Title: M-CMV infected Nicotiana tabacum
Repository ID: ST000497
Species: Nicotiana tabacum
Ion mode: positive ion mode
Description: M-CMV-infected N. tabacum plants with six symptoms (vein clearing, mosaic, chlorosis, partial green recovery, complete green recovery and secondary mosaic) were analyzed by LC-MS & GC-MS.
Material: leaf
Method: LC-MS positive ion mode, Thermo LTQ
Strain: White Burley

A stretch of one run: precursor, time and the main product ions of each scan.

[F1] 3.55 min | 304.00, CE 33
strong (>30%): 286.78
medium (5-30%): 199.02 285.37 286.10

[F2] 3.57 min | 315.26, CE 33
strong (>30%): 192.09 273.16 287.26 300.18
medium (5-30%): 243.16 255.25 256.19 297.16 298.10 301.16

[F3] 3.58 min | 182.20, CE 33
strong (>30%): 133.00 134.00 134.99
medium (5-30%): 135.96
weak (<5%): 161.94

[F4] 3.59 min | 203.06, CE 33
strong (>30%): 159.11
medium (5-30%): 160.19 168.08 184.28 185.08
weak (<5%): 167.02

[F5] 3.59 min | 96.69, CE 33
strong (>30%): 95.86 97.00

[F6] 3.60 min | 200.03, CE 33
strong (>30%): 181.96
medium (5-30%): 183.13

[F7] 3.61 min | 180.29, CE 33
strong (>30%): 133.09 134.02
medium (5-30%): 132.28 135.14
weak (<5%): 160.97 161.99

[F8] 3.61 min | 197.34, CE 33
strong (>30%): 181.13
medium (5-30%): 163.13 164.12 165.06 180.08
weak (<5%): 166.13 177.96 178.99

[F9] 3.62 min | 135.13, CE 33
strong (>30%): 135.03
weak (<5%): 89.01

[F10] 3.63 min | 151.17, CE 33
strong (>30%): 123.01
medium (5-30%): 122.05 124.00 151.02
weak (<5%): 132.97

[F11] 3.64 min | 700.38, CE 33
strong (>30%): 538.26
medium (5-30%): 506.45

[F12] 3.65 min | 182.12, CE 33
strong (>30%): 132.98 134.04 135.08
weak (<5%): 136.03 161.91
